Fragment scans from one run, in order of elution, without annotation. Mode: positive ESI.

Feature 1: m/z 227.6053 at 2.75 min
(122.0415 | 7); (124.9885 | 10); (126.0443 | 17); (137.1147 | 10); (139.0513 | 31); (145.0168 | 13); (152.0573 | 6); (161.0638 | 49); (162.0586 | 5); (163.0259 | 34);
(181.0400 | 14); (183.0784 | 70); (189.0425 | 23); (196.0884 | 7); (205.0887 | 100); (207.0535 | 29); (208.0864 | 6); (225.0617 | 27)

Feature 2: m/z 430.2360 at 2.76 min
(89.0605 | 46); (103.0392 | 12); (133.0855 | 47); (177.1113 | 22); (221.1367 | 6); (415.2534 | 100); (416.2573 | 12)

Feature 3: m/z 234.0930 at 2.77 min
(91.0238 | 4); (122.0350 | 8); (126.0298 | 4); (139.0540 | 7); (146.0368 | 4); (152.0636 | 4); (159.0356 | 4); (161.0636 | 22); (168.0538 | 10); (174.0718 | 14);
(183.0776 | 19); (196.0781 | 5); (205.0904 | 21); (207.0553 | 6); (212.0782 | 9); (221.0679 | 5); (223.0722 | 5); (234.0925 | 100)

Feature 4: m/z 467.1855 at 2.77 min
(119.0784 | 3); (163.0274 | 3); (216.0660 | 3); (243.1292 | 3); (251.0813 | 4); (275.0630 | 3); (328.1004 | 3); (349.1819 | 3); (387.0108 | 3); (407.1887 | 12);
(408.1860 | 4); (464.2044 | 3); (465.1294 | 4); (465.1936 | 63); (467.1855 | 100)

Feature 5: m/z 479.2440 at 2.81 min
(89.0604 | 44); (133.0858 | 48); (134.0881 | 5); (177.1112 | 22); (221.1376 | 6); (459.2797 | 100); (460.2827 | 33); (461.2859 | 6); (476.3053 | 46); (477.3093 | 18)

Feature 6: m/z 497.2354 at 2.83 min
(167.0818 | 1); (194.0062 | 1); (200.1101 | 1); (214.1321 | 1); (232.1213 | 1); (238.0714 | 1); (249.1163 | 1); (251.0811 | 1); (312.0436 | 1); (393.1999 | 1);
(403.1359 | 1); (419.2215 | 1); (449.8198 | 1); (460.7201 | 1); (464.2107 | 1); (494.9718 | 1); (495.2383 | 7); (497.2344 | 100)

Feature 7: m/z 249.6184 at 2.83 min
(89.0607 | 10); (139.0525 | 24); (145.0180 | 7); (159.0326 | 4); (161.0651 | 47); (162.0725 | 5); (163.0256 | 27); (174.0749 | 15); (181.0385 | 15); (183.0780 | 42);
(189.0420 | 17); (205.0920 | 37); (207.0531 | 43); (225.0639 | 19); (227.1034 | 100); (228.1058 | 6); (233.0694 | 25); (240.1155 | 5)

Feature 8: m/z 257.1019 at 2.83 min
(89.0615 | 15); (134.9782 | 9); (139.0319 | 10); (145.0388 | 9); (147.0370 | 55); (150.0189 | 12); (152.0628 | 9); (161.0478 | 17); (178.9985 | 33); (205.0153 | 52);
(219.1769 | 10); (222.9978 | 10); (235.0999 | 12); (240.0979 | 10); (240.1916 | 12); (248.0346 | 10); (251.0420 | 10); (257.1006 | 100)

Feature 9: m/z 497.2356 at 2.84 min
(437.2352 | 16); (495.2412 | 100); (497.2346 | 92)

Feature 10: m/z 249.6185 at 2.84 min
(89.0625 | 6); (139.0529 | 19); (145.0166 | 10); (161.0670 | 23); (163.0263 | 41); (174.0721 | 11); (181.0379 | 10); (183.0771 | 25); (189.0432 | 24); (190.0463 | 7);
(190.9320 | 5); (193.0632 | 6); (196.0829 | 9); (205.0904 | 36); (207.0541 | 35); (225.0650 | 13); (227.1039 | 100); (233.0695 | 39)

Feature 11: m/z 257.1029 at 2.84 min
(89.0609 | 19); (137.0391 | 12); (147.0352 | 31); (148.0583 | 15); (158.9777 | 16); (161.0479 | 19); (163.0279 | 13); (179.0029 | 16); (181.0640 | 15); (183.0581 | 20);
(204.0719 | 28); (205.0123 | 22); (205.0934 | 13); (209.0792 | 14); (222.1828 | 14); (233.0486 | 12); (235.0872 | 37); (257.1028 | 100)

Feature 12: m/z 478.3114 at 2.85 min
(89.0604 | 41); (133.0858 | 48); (177.1116 | 22); (221.1376 | 8); (459.2800 | 100); (460.2830 | 24); (461.2855 | 5); (476.3064 | 52)

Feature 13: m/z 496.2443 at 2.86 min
(437.2356 | 53); (438.2393 | 10); (496.2446 | 100)

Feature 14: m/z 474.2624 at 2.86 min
(87.0448 | 5); (89.0607 | 37); (103.0397 | 12); (133.0860 | 43); (177.1112 | 22); (221.1378 | 6); (459.2805 | 100); (460.2834 | 14)

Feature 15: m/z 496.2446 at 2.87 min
(437.2352 | 50); (438.2407 | 7); (496.2435 | 100)

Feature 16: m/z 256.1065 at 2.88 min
(114.1020 | 10); (139.0489 | 19); (146.0389 | 9); (155.0411 | 10); (159.0550 | 12); (161.0656 | 23); (165.0576 | 9); (174.0690 | 9); (177.1149 | 9); (181.0572 | 9);
(190.0642 | 17); (196.0825 | 11); (207.0522 | 10); (227.1160 | 9); (238.0011 | 10); (250.2013 | 8); (251.0838 | 12); (256.1074 | 100)

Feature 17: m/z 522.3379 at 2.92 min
(89.0604 | 50); (133.0856 | 50); (177.1114 | 23); (221.1375 | 7); (265.1631 | 4); (271.1288 | 5); (503.3062 | 100); (504.3100 | 24); (505.3090 | 4); (520.3327 | 92);
(522.3380 | 4)

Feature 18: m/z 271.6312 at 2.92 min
(89.0599 | 9); (126.0446 | 13); (145.0162 | 27); (161.0636 | 32); (163.0255 | 24); (174.0726 | 10); (181.0370 | 10); (183.0777 | 29); (189.0419 | 24); (196.0878 | 11);
(205.0912 | 13); (207.0514 | 44); (218.0982 | 13); (225.0632 | 8); (227.1039 | 37); (233.0686 | 26); (249.1173 | 100); (251.0793 | 37)

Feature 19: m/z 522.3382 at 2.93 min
(89.0603 | 42); (133.0854 | 46); (134.0892 | 4); (177.1112 | 20); (221.1374 | 8); (503.3063 | 100); (504.3098 | 23); (505.3118 | 6); (520.3328 | 92); (522.3381 | 5)

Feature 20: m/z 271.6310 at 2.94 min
(139.0515 | 5); (145.0190 | 20); (148.0572 | 7); (161.0650 | 16); (163.0276 | 26); (183.0784 | 34); (187.0322 | 6); (189.0457 | 16); (196.0903 | 20); (205.0901 | 9);
(207.0519 | 25); (218.0953 | 17); (227.1029 | 35); (233.0669 | 39); (249.0558 | 6); (249.1166 | 100); (251.0825 | 40); (259.0945 | 6)

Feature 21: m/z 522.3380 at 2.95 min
(89.0607 | 39); (133.0854 | 41); (177.1110 | 22); (221.1368 | 8); (503.3059 | 100); (504.3086 | 23); (505.3112 | 4); (520.3322 | 92); (522.3392 | 4)

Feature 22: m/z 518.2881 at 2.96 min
(89.0603 | 44); (103.0400 | 17); (133.0855 | 50); (147.0650 | 5); (175.0926 | 4); (177.1109 | 30); (191.0902 | 7); (221.1391 | 9); (235.1179 | 5); (503.3054 | 100);
(504.3076 | 17)

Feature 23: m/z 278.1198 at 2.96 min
(126.0999 | 12); (132.0450 | 9); (147.0369 | 9); (161.0660 | 16); (162.9721 | 11); (168.0563 | 17); (174.0738 | 9); (183.0763 | 11); (203.0538 | 9); (205.0957 | 14);
(225.0927 | 10); (227.1102 | 12); (233.0439 | 9); (235.0910 | 9); (251.0798 | 14); (252.0872 | 9); (260.1314 | 11); (278.1180 | 100)

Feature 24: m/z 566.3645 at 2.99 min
(89.0604 | 24); (133.0856 | 27); (177.1113 | 14); (221.1366 | 4); (547.3323 | 65); (548.3357 | 17); (564.3589 | 100); (566.3633 | 5)

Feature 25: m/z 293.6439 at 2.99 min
(89.0595 | 13); (145.0173 | 16); (163.0268 | 32); (174.0723 | 25); (181.0374 | 16); (183.0779 | 21); (189.0411 | 23); (196.0847 | 18); (205.0905 | 17); (207.0525 | 46);
(218.0989 | 27); (227.1025 | 15); (233.0685 | 35); (249.1164 | 32); (251.0802 | 48); (252.0806 | 12); (271.1302 | 100); (277.0941 | 37)

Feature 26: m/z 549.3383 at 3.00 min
(87.0445 | 5); (89.0604 | 59); (131.0699 | 4); (133.0855 | 82); (134.0893 | 5); (175.0959 | 5); (177.1113 | 51); (178.1149 | 5); (221.1375 | 18); (265.1635 | 9);
(309.1892 | 7); (353.2155 | 4); (503.3046 | 5); (547.3318 | 100); (549.3380 | 6)

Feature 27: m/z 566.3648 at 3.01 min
(89.0604 | 32); (133.0857 | 37); (177.1116 | 15); (221.1371 | 5); (547.3320 | 68); (548.3344 | 16); (549.3383 | 4); (564.3589 | 100); (566.3655 | 6)

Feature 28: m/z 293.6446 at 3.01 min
(89.0614 | 13); (145.0161 | 14); (161.0640 | 19); (163.0279 | 15); (174.0717 | 18); (181.0378 | 8); (183.0761 | 18); (189.0432 | 17); (196.0848 | 16); (207.0524 | 42);
(218.1010 | 14); (227.1038 | 18); (233.0685 | 32); (240.1098 | 13); (249.1169 | 27); (251.0781 | 35); (271.1291 | 100); (277.0949 | 47)

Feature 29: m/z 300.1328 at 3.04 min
(99.0455 | 7); (112.0366 | 7); (133.0772 | 7); (155.0456 | 7); (163.0257 | 8); (177.0567 | 14); (183.0561 | 8); (189.0563 | 7); (203.0751 | 7); (203.1456 | 8);
(204.0714 | 8); (205.0897 | 17); (207.0090 | 8); (227.1018 | 12); (233.0733 | 9); (248.1170 | 7); (249.1105 | 10); (300.1317 | 100)

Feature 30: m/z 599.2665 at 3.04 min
(87.0530 | 5); (133.0811 | 5); (175.0831 | 7); (257.0636 | 5); (258.0966 | 4); (290.1079 | 4); (422.1779 | 4); (453.2377 | 6); (539.2676 | 14); (540.2704 | 5);
(596.3016 | 8); (596.3788 | 4); (597.2085 | 6); (597.2744 | 100); (597.3644 | 5); (599.2754 | 60)

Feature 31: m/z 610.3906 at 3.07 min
(89.0604 | 27); (133.0856 | 28); (177.1116 | 11); (591.3586 | 45); (592.3610 | 13); (608.3854 | 100); (610.3901 | 7)

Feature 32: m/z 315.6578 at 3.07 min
(89.0614 | 6); (145.0166 | 5); (163.0284 | 9); (174.0731 | 9); (181.0337 | 5); (196.0847 | 5); (205.0903 | 8); (207.0517 | 23); (218.1010 | 11); (227.1042 | 5);
(233.0678 | 18); (240.1114 | 7); (249.1181 | 10); (251.0796 | 16); (271.1307 | 11); (277.0958 | 13); (293.1417 | 31); (315.6579 | 100)

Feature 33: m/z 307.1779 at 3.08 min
(89.0611 | 100); (133.0844 | 28); (134.0869 | 11); (144.0752 | 65); (145.0751 | 6); (146.0991 | 6); (166.0890 | 39); (177.1122 | 28); (188.1032 | 18); (191.0732 | 9);
(193.0663 | 9); (202.0832 | 12); (221.1342 | 8); (222.1411 | 5); (241.1418 | 6); (283.1725 | 8); (290.0833 | 16); (290.1736 | 5)

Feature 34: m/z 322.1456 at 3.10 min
(76.0462 | 7); (89.0584 | 7); (119.0177 | 7); (132.0957 | 7); (139.0488 | 6); (146.0396 | 18); (160.0457 | 8); (168.0559 | 10); (196.0937 | 7); (205.0890 | 11);
(225.0883 | 11); (233.0669 | 7); (251.0784 | 7); (271.1357 | 7); (274.0572 | 6); (303.0785 | 7); (320.1647 | 8); (322.1467 | 100)

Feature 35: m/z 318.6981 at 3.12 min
(80.0554 | 19); (87.0452 | 7); (89.0606 | 100); (102.0681 | 25); (107.0708 | 5); (111.0730 | 6); (124.0811 | 19); (133.0857 | 92); (146.0935 | 15); (155.0990 | 31);
(177.1113 | 46); (199.1241 | 5); (221.1389 | 7)

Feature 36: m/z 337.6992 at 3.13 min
(89.0605 | 100); (133.0848 | 55); (144.0777 | 38); (166.0893 | 59); (177.1129 | 25); (188.1022 | 66); (189.0431 | 26); (196.0841 | 36); (207.0530 | 64); (218.0988 | 28);
(233.0672 | 43); (251.0783 | 61); (262.1243 | 29); (277.0958 | 66); (315.1552 | 72); (315.6591 | 39); (321.1239 | 27); (329.1848 | 48)

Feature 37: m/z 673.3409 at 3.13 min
(163.0306 | 1); (170.1263 | 1); (192.0812 | 1); (223.0832 | 1); (239.0917 | 1); (261.1339 | 1); (283.1709 | 1); (345.1198 | 1); (347.1571 | 3); (348.1530 | 1);
(491.1366 | 1); (629.2269 | 1); (635.2737 | 1); (640.2297 | 1); (643.8100 | 1); (671.2756 | 1); (671.3284 | 3); (673.3420 | 100)

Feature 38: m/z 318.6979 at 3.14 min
(80.0555 | 14); (87.0447 | 5); (89.0603 | 100); (102.0678 | 26); (111.0722 | 6); (124.0806 | 23); (133.0855 | 86); (134.0881 | 5); (146.0932 | 13); (155.0984 | 26);
(168.1063 | 5); (177.1116 | 41); (199.1238 | 6); (221.1368 | 11)

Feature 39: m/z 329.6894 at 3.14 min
(87.0457 | 5); (89.0601 | 100); (90.0640 | 8); (133.0854 | 49); (144.0773 | 69); (166.0898 | 45); (177.1113 | 21); (178.1173 | 5); (188.1030 | 15); (210.1188 | 7);
(221.1404 | 8); (254.1416 | 4); (283.1793 | 9)

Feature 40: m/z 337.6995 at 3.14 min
(89.0605 | 100); (133.0857 | 28); (144.0782 | 21); (163.0275 | 28); (166.0916 | 36); (177.1121 | 40); (188.1032 | 35); (189.0425 | 30); (196.0845 | 20); (207.0550 | 39);
(210.1163 | 22); (218.0974 | 24); (233.0695 | 25); (240.1107 | 27); (251.0782 | 40); (277.0960 | 25); (293.1393 | 20); (315.1569 | 76)

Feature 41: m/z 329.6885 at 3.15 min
(89.0600 | 100); (90.0639 | 8); (133.0854 | 58); (134.0898 | 12); (144.0766 | 44); (155.0966 | 6); (166.0909 | 57); (173.0773 | 6); (175.0970 | 5); (177.1096 | 22);
(188.1026 | 40); (210.1169 | 18); (221.1428 | 6); (232.1310 | 6); (259.1125 | 6); (261.1171 | 4); (283.1717 | 8); (328.1244 | 9)

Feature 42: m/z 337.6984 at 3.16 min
(89.0606 | 100); (133.0867 | 52); (144.0751 | 38); (145.0166 | 25); (163.0296 | 40); (166.0904 | 63); (177.1110 | 38); (188.1031 | 55); (189.0411 | 24); (207.0534 | 37);
(227.1047 | 24); (251.0802 | 19); (271.1328 | 20); (277.0933 | 46); (293.1464 | 26); (315.1546 | 62); (315.6626 | 24); (329.1848 | 26)

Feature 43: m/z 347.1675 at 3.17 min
(89.0572 | 6); (102.0697 | 3); (103.0424 | 6); (124.0751 | 3); (190.9514 | 4); (191.0654 | 3); (195.9627 | 3); (215.9684 | 3); (245.0739 | 3); (277.1194 | 4);
(292.1286 | 4); (302.1724 | 5); (322.1446 | 3); (331.1113 | 5); (336.2216 | 3); (336.6993 | 4); (345.2088 | 5); (347.1685 | 100)

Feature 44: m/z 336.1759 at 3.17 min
(89.0607 | 45); (133.0867 | 86); (151.0633 | 45); (164.0695 | 100); (166.0918 | 67); (173.0748 | 38); (177.1053 | 49); (182.0759 | 74); (183.0740 | 53); (188.1041 | 48);
(194.0802 | 40); (207.0597 | 38); (251.0782 | 41); (277.0988 | 53); (315.1499 | 65); (315.6635 | 45); (329.1879 | 34); (329.6887 | 35)

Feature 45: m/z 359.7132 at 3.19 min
(89.0602 | 100); (133.0868 | 58); (144.0771 | 47); (163.0283 | 16); (166.0894 | 53); (174.0727 | 13); (177.1122 | 25); (188.1043 | 40); (189.0432 | 12); (207.0548 | 21);
(210.1154 | 19); (232.1289 | 14); (233.0711 | 13); (240.1120 | 9); (277.0960 | 13); (337.1685 | 21); (337.6700 | 12); (351.1994 | 27)

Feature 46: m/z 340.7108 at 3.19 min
(80.0555 | 15); (87.0466 | 6); (89.0604 | 100); (90.0632 | 8); (102.0683 | 25); (124.0806 | 21); (133.0858 | 83); (134.0901 | 6); (146.0938 | 13); (155.0992 | 26);
(177.1114 | 40); (178.1143 | 4); (199.1250 | 9); (221.1369 | 9)

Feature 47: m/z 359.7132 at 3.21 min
(89.0599 | 100); (102.0685 | 8); (133.0851 | 49); (144.0772 | 23); (166.0903 | 53); (177.1117 | 23); (188.1030 | 32); (207.0513 | 8); (210.1158 | 16); (218.1013 | 8);
(232.1284 | 9); (251.0780 | 8); (262.1259 | 9); (277.0978 | 12); (283.1703 | 7); (337.1719 | 10); (351.1992 | 44); (351.6957 | 12)

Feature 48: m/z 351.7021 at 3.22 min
(89.0600 | 100); (133.0851 | 42); (134.0858 | 5); (144.0775 | 40); (166.0893 | 30); (175.0942 | 4); (177.1100 | 24); (188.1025 | 31); (210.1163 | 12); (221.1337 | 9);
(239.1454 | 4); (283.1711 | 6)

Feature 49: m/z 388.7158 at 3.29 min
(89.0620 | 77); (103.0400 | 100); (133.0847 | 52); (147.1036 | 42); (166.0918 | 61); (173.0806 | 63); (175.0949 | 34); (177.1100 | 72); (181.0599 | 48); (188.1030 | 61);
(197.1249 | 32); (210.1152 | 82); (225.0862 | 35); (227.1069 | 33); (232.1258 | 67); (235.1062 | 32); (343.1223 | 48); (380.2170 | 40)

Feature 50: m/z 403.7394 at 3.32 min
(89.0608 | 100); (90.0636 | 11); (133.0858 | 93); (144.0771 | 48); (166.0898 | 59); (177.1115 | 46); (188.1026 | 52); (210.1165 | 39); (221.1377 | 16); (232.1274 | 28);
(243.1512 | 9); (254.1414 | 23); (265.1640 | 9); (276.1554 | 12); (384.2364 | 20); (392.7505 | 8); (395.2263 | 86); (395.7306 | 23)

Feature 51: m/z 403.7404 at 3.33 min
(89.0601 | 100); (133.0854 | 70); (134.0914 | 8); (144.0771 | 32); (166.0890 | 45); (177.1113 | 37); (188.1031 | 42); (210.1153 | 34); (221.1386 | 12); (232.1302 | 16);
(243.1495 | 7); (251.0802 | 8); (254.1407 | 11); (276.1575 | 11); (384.2371 | 17); (384.7324 | 7); (395.2266 | 62); (395.7285 | 18)

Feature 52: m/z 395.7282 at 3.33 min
(87.0440 | 6); (89.0606 | 100); (90.0622 | 11); (102.0688 | 6); (133.0849 | 79); (134.0906 | 6); (144.0775 | 25); (166.0898 | 62); (175.1016 | 7); (177.1110 | 26);
(188.1015 | 24); (210.1160 | 21); (232.1256 | 7); (265.1627 | 6); (283.1810 | 6); (371.2357 | 6); (384.7367 | 6); (395.7259 | 5)

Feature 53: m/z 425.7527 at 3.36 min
(87.0456 | 10); (89.0607 | 98); (133.0862 | 100); (144.0768 | 36); (166.0896 | 48); (177.1108 | 46); (188.1031 | 48); (210.1152 | 49); (221.1379 | 19); (232.1277 | 18);
(254.1425 | 15); (276.1548 | 10); (406.2477 | 12); (406.7500 | 9); (414.7591 | 10); (417.2424 | 64); (417.7446 | 26); (418.2422 | 10)

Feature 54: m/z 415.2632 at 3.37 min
(89.0604 | 100); (124.0832 | 6); (133.0853 | 93); (134.0883 | 9); (144.0770 | 26); (155.0997 | 27); (166.0899 | 23); (175.0956 | 6); (177.1115 | 57); (188.1040 | 16);
(199.1268 | 15); (210.1127 | 6); (221.1366 | 33); (243.1509 | 15); (265.1698 | 10); (406.2477 | 16); (406.7537 | 6); (413.2086 | 19)

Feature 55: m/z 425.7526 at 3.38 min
(89.0607 | 83); (90.0638 | 8); (133.0854 | 100); (144.0769 | 35); (166.0901 | 63); (177.1119 | 51); (188.1024 | 51); (199.1241 | 7); (210.1146 | 38); (221.1363 | 25);
(232.1292 | 27); (254.1419 | 15); (395.2224 | 7); (406.2523 | 12); (406.7511 | 8); (414.7583 | 9); (417.2411 | 75); (417.7426 | 31)

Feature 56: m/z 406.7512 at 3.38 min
(80.0560 | 10); (89.0606 | 89); (90.0630 | 6); (102.0683 | 13); (107.0711 | 5); (124.0806 | 18); (131.0702 | 4); (133.0860 | 100); (134.0892 | 4); (146.0925 | 17);
(155.0989 | 38); (164.1051 | 5); (177.1118 | 45); (199.1246 | 11); (221.1378 | 15); (265.1646 | 5)

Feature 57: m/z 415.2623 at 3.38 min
(87.0459 | 9); (89.0603 | 93); (90.0640 | 7); (124.0815 | 9); (133.0855 | 100); (144.0769 | 24); (155.0990 | 13); (166.0878 | 16); (177.1112 | 57); (188.1034 | 17);
(199.1265 | 13); (210.1142 | 13); (221.1376 | 40); (232.1293 | 11); (243.1520 | 10); (265.1617 | 9); (406.2492 | 14); (413.2053 | 7)

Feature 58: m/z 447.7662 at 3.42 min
(87.0455 | 7); (89.0602 | 68); (133.0853 | 100); (144.0765 | 39); (155.0982 | 9); (166.0914 | 35); (177.1113 | 65); (188.1042 | 36); (207.0575 | 8); (210.1153 | 34);
(221.1408 | 21); (232.1272 | 20); (254.1450 | 19); (283.1778 | 9); (428.2626 | 11); (436.7796 | 10); (439.2525 | 56); (439.7582 | 28)

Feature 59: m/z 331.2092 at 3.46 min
(123.1169 | 2); (172.0127 | 2); (199.1208 | 3); (215.1215 | 3); (240.0881 | 3); (243.9615 | 3); (254.1166 | 3); (255.1148 | 7); (257.1295 | 3); (258.1125 | 5);
(259.1288 | 3); (287.2346 | 2); (301.1209 | 9); (321.1249 | 4); (324.1164 | 3); (329.1413 | 8); (329.1925 | 12); (331.2092 | 100)

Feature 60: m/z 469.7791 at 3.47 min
(80.0563 | 9); (89.0601 | 100); (133.0846 | 99); (144.0765 | 31); (166.0894 | 46); (177.1122 | 47); (188.1046 | 38); (210.1167 | 20); (221.1387 | 20); (232.1334 | 18);
(254.1427 | 14); (276.1565 | 12); (295.7011 | 9); (450.2756 | 28); (458.7909 | 18); (461.2647 | 62); (461.7690 | 50); (467.2210 | 9)

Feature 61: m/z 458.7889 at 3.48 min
(89.0607 | 85); (102.0679 | 13); (131.0692 | 11); (133.0857 | 100); (144.0753 | 26); (155.0974 | 15); (166.0893 | 21); (177.1112 | 45); (188.1034 | 19); (199.1238 | 16);
(210.1153 | 10); (221.1369 | 29); (232.1250 | 9); (254.1421 | 12); (283.1761 | 9); (353.2175 | 10); (450.2726 | 12); (457.2334 | 14)

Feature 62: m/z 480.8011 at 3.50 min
(80.0564 | 7); (87.0440 | 13); (89.0606 | 100); (124.0792 | 8); (133.0852 | 96); (134.0868 | 9); (144.0754 | 20); (155.0992 | 12); (166.0914 | 32); (175.0934 | 8);
(177.1115 | 52); (188.1028 | 17); (199.1244 | 24); (210.1135 | 23); (221.1399 | 24); (243.1528 | 16); (472.2909 | 8); (479.2458 | 58)

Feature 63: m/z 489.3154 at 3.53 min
(89.0605 | 93); (103.0414 | 26); (133.0848 | 100); (138.0907 | 26); (144.0773 | 34); (166.0930 | 28); (177.1111 | 50); (188.1057 | 37); (210.1174 | 28); (221.1355 | 32);
(232.1287 | 39); (254.1410 | 41); (345.1457 | 30); (349.1384 | 61); (350.1452 | 32); (480.8060 | 29); (483.2842 | 34); (487.2666 | 60)

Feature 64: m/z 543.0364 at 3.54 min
(207.0538 | 5); (264.9991 | 13); (266.0093 | 33); (268.0091 | 7); (276.0074 | 10); (278.0049 | 5); (293.9894 | 26); (295.9848 | 8); (310.9890 | 7); (311.9974 | 25);
(313.9940 | 16); (355.9713 | 100); (356.9724 | 25); (357.9700 | 44); (358.9745 | 10); (513.7601 | 4); (541.3262 | 4); (543.0366 | 30)

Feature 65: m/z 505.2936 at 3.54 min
(87.0441 | 12); (89.0606 | 100); (90.0633 | 13); (133.0850 | 70); (144.0788 | 20); (155.0984 | 10); (166.0907 | 30); (177.1125 | 66); (188.1028 | 32); (210.1165 | 11);
(221.1380 | 31); (232.1282 | 20); (243.1509 | 8); (254.1439 | 10); (265.1656 | 10); (494.3039 | 8); (502.8166 | 9); (505.2978 | 9)

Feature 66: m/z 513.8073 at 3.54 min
(89.0597 | 100); (133.0853 | 81); (144.0766 | 32); (166.0899 | 13); (177.1123 | 37); (188.1023 | 40); (210.1157 | 27); (221.1372 | 13); (232.1304 | 38); (254.1407 | 32);
(276.1559 | 18); (494.8063 | 9); (502.8152 | 10); (503.3174 | 18); (505.2897 | 45); (505.7976 | 42); (506.2932 | 11); (513.8056 | 46)

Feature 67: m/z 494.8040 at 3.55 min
(80.0570 | 7); (87.0455 | 16); (89.0600 | 100); (102.0685 | 10); (124.0823 | 18); (131.0680 | 7); (133.0852 | 98); (134.0882 | 7); (146.0936 | 15); (155.0993 | 24);
(168.1101 | 9); (175.0958 | 10); (177.1123 | 71); (199.1266 | 22); (221.1378 | 36); (243.1494 | 12); (265.1634 | 9); (483.2807 | 7)

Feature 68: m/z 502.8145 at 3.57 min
(89.0605 | 91); (103.0391 | 17); (117.0893 | 10); (124.0837 | 8); (133.0854 | 100); (144.0744 | 31); (166.0872 | 17); (177.1127 | 62); (188.1020 | 9); (190.1173 | 8);
(199.1283 | 16); (210.1171 | 20); (221.1382 | 26); (243.1512 | 19); (265.1670 | 9); (283.1741 | 14); (347.1213 | 20); (501.2579 | 11)

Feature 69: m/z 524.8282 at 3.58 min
(89.0608 | 95); (102.0680 | 8); (124.0827 | 11); (133.0852 | 100); (144.0769 | 12); (166.0900 | 16); (175.0950 | 9); (177.1113 | 67); (188.1050 | 13); (199.1234 | 14);
(210.1153 | 14); (221.1371 | 34); (232.1264 | 8); (243.1499 | 13); (254.1434 | 12); (353.2185 | 8); (523.2720 | 44); (524.8299 | 8)

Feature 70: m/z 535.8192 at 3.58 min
(89.0603 | 100); (133.0851 | 80); (144.0768 | 14); (166.0898 | 33); (177.1122 | 56); (188.1043 | 22); (210.1152 | 31); (221.1375 | 26); (232.1289 | 36); (254.1414 | 33);
(265.1600 | 13); (298.1712 | 12); (516.3090 | 19); (524.8314 | 25); (525.3304 | 14); (527.3052 | 89); (527.8110 | 49); (535.8191 | 72)

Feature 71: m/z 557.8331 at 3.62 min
(89.0606 | 63); (133.0849 | 71); (144.0766 | 15); (166.0882 | 12); (177.1116 | 29); (188.1007 | 11); (210.1151 | 23); (221.1359 | 14); (232.1270 | 29); (254.1430 | 21);
(298.1672 | 13); (546.8448 | 25); (547.3514 | 10); (549.3190 | 68); (549.8241 | 41); (550.3328 | 13); (555.3529 | 12); (557.8327 | 100)

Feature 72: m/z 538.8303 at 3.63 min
(80.0566 | 8); (87.0452 | 10); (89.0611 | 85); (90.0633 | 6); (102.0677 | 7); (124.0793 | 12); (131.0693 | 7); (133.0856 | 100); (134.0887 | 18); (146.0926 | 5);
(155.0991 | 27); (168.1062 | 6); (177.1117 | 56); (199.1246 | 38); (219.1217 | 6); (221.1370 | 37); (243.1529 | 17); (265.1672 | 15)

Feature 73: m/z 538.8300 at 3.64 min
(80.0538 | 5); (87.0452 | 5); (89.0601 | 54); (102.0697 | 8); (117.0907 | 8); (133.0845 | 100); (134.0894 | 10); (146.0944 | 16); (155.1010 | 12); (175.0933 | 7);
(177.1119 | 49); (178.1107 | 5); (199.1263 | 22); (221.1396 | 20); (243.1487 | 10); (264.8365 | 5); (265.1628 | 11); (433.9071 | 5)

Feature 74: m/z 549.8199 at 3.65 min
(87.0426 | 14); (89.0598 | 94); (124.0832 | 9); (133.0854 | 100); (134.0865 | 15); (144.0771 | 28); (155.0984 | 15); (166.0891 | 25); (177.1096 | 51); (188.1032 | 36);
(199.1245 | 21); (210.1163 | 36); (232.1285 | 12); (254.1431 | 32); (265.1595 | 12); (295.6896 | 9); (356.1658 | 9); (549.8175 | 13)

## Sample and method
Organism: Homo sapiens
MS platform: maXis
Study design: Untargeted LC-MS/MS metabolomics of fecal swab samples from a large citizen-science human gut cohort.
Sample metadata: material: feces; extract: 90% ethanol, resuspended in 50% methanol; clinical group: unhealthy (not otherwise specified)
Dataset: AmericanGut3K dataset
MassIVE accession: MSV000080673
